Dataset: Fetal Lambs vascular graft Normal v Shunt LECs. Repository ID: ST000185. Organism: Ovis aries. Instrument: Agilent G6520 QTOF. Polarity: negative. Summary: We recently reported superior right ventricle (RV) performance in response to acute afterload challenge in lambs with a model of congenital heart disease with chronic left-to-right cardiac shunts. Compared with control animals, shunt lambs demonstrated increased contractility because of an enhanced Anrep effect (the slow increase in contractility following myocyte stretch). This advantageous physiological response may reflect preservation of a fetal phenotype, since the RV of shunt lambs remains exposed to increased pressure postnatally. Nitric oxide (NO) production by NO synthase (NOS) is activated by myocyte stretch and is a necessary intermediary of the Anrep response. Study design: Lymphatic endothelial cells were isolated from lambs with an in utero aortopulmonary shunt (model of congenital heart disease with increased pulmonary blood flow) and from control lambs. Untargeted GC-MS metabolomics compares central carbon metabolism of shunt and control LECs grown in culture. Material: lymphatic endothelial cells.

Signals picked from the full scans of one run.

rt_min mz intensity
5.35 280.236 1.3e3
5.35 280.989 1.2e3
5.35 256.900 1.0e3
5.37 277.193 1.2e3
5.38 470.894 8.4e2
5.40 414.821 1.0e3
5.40 780.027 9.9e2
5.40 194.988 9.6e2
5.40 1176.234 9.5e2
5.40 434.876 9.1e2
5.40 171.102 8.8e2
5.42 202.999 1.6e3
5.42 706.999 1.3e3
5.42 297.238 1.2e3
5.42 855.986 1.1e3
5.42 194.984 1.1e3
5.43 408.859 1.4e3
5.43 424.841 1.2e3
5.43 202.034 8.5e2
5.47 445.193 1.2e3
5.48 247.053 1.3e3
5.48 218.931 9.6e2
5.50 984.995 1.1e3
5.50 416.805 8.2e2
5.52 305.217 1.4e3
5.52 249.975 1.4e3
5.52 161.003 8.6e2
5.52 440.853 8.6e2
5.52 241.975 8.1e2
5.53 254.900 1.8e3
5.53 194.935 1.4e3
5.53 216.926 1.1e3
5.55 350.840 8.2e2
5.57 230.989 9.9e2
5.57 365.019 8.8e2
5.58 311.169 1.7e3
5.58 265.150 1.5e3
5.58 291.196 1.2e3
5.60 116.072 1.2e3
5.62 412.838 1.1e3
5.63 165.000 1.1e3
5.65 188.941 1.4e3
5.67 313.183 1.5e3
5.67 305.219 1.3e3
5.67 262.933 9.9e2
5.67 317.212 8.8e2
5.67 174.955 8.4e2
5.68 185.153 1.3e3
5.68 424.837 1.1e3
5.70 807.998 1.0e3
5.70 420.864 8.9e2
5.70 194.984 8.8e2
5.70 301.217 8.1e2
5.72 138.019 1.5e3
5.72 241.970 8.8e2
5.73 250.020 8.8e2
5.75 177.041 1.1e3
5.77 208.071 1.3e3
5.77 165.000 1.1e3
5.78 230.983 1.1e3
5.78 176.989 9.1e2
5.80 247.056 1.4e3
5.80 156.952 1.0e3
5.82 438.859 9.9e2
5.82 243.972 9.6e2
5.83 313.180 1.7e3
5.83 396.218 1.2e3
5.83 855.977 9.1e2
5.83 424.844 9.0e2
5.85 256.898 1.3e3
5.85 969.011 1.1e3
5.85 412.842 9.8e2
5.85 230.987 8.9e2
5.87 325.183 1.6e3
5.87 180.997 1.1e3
5.87 173.958 1.1e3
5.87 186.966 9.6e2
5.87 295.227 8.3e2
5.87 174.954 8.3e2
5.88 313.185 1.5e3
5.88 249.974 1.3e3
5.88 130.990 9.7e2
5.88 250.018 8.8e2
5.90 1040.037 1.4e3
5.90 184.961 9.2e2
5.92 286.975 8.6e2
5.93 187.007 1.7e3
5.93 293.183 1.3e3
5.93 412.833 1.1e3
5.95 470.887 9.0e2
5.95 396.843 8.6e2
5.97 313.180 1.7e3
5.97 350.846 8.2e2
5.98 269.244 9.6e2
6.00 201.112 1.4e3
6.00 165.005 1.0e3
6.00 402.972 8.2e2
6.02 247.051 1.4e3
6.02 285.098 1.3e3
6.02 176.983 8.3e2
6.02 143.019 8.2e2
6.05 187.004 1.4e3
6.05 258.914 8.4e2
6.07 192.883 1.5e3
6.07 249.151 1.1e3
6.07 196.874 9.4e2
6.08 436.863 1.1e3
6.08 323.015 1.1e3
6.10 252.902 1.2e3
6.10 293.188 9.8e2
6.12 422.849 1.0e3
6.12 253.025 8.6e2
6.12 258.920 8.5e2
6.15 194.886 1.5e3
6.15 330.979 8.9e2
6.17 165.001 1.0e3
6.17 482.936 9.0e2
6.17 323.009 8.7e2
6.18 256.901 1.2e3
6.18 867.003 1.1e3
6.20 280.990 1.1e3
6.22 194.989 9.4e2
6.22 186.963 8.6e2
6.22 202.032 8.5e2
6.25 420.865 9.3e2
6.25 406.867 9.1e2
6.27 325.186 1.7e3
6.27 323.013 1.2e3
6.27 138.940 9.0e2
6.27 184.959 8.8e2
6.28 606.001 1.4e3
6.28 339.201 9.4e2
6.28 295.230 8.9e2
6.28 160.915 8.5e2
6.30 194.887 1.4e3
6.30 280.983 1.0e3
6.33 780.034 9.1e2
6.33 855.979 8.8e2
6.35 286.975 1.1e3
6.35 156.955 9.3e2
6.35 406.863 8.8e2
6.35 339.197 8.8e2
6.37 997.013 1.5e3
6.37 969.002 1.1e3
6.37 1176.233 9.5e2
6.37 158.920 8.6e2
6.38 247.053 1.4e3
6.40 276.947 1.4e3
6.40 181.000 1.1e3
6.40 434.875 8.9e2
6.42 422.839 9.9e2
6.43 243.967 1.3e3
6.43 165.002 9.8e2
6.45 135.031 1.2e3
6.45 186.967 1.2e3
6.45 138.018 1.1e3
6.45 277.200 9.7e2
6.47 247.055 1.4e3
6.47 414.815 1.1e3
6.48 230.984 1.2e3
6.48 468.893 8.4e2
6.50 134.973 9.9e2
6.50 434.872 9.2e2
6.53 176.987 8.3e2
6.55 235.179 1.1e3
6.55 365.018 9.7e2
6.55 158.918 8.7e2
6.55 173.960 8.2e2
6.57 424.840 1.1e3
6.57 482.938 9.6e2
6.57 176.983 9.5e2
6.57 342.957 9.5e2
6.58 194.883 1.8e3
6.58 412.844 1.2e3
6.60 194.936 1.7e3
6.60 196.881 9.8e2
6.60 249.154 9.5e2
6.60 241.971 9.3e2
6.60 220.927 8.4e2
6.60 780.031 8.2e2
6.62 202.987 1.7e3
6.62 257.152 1.3e3
6.62 203.016 1.2e3
6.63 168.835 9.2e2
6.63 285.036 8.9e2
6.67 285.100 1.4e3
6.67 156.953 1.2e3
6.67 208.068 9.4e2
6.68 308.996 8.6e2
6.70 276.945 1.6e3
6.70 335.223 1.0e3
6.70 295.225 9.7e2
6.70 194.985 9.2e2
6.72 194.887 1.3e3
6.72 255.024 8.9e2
6.72 336.970 8.6e2
6.73 410.850 1.5e3
6.73 486.942 8.3e2
6.75 396.841 8.4e2
6.77 173.957 9.8e2
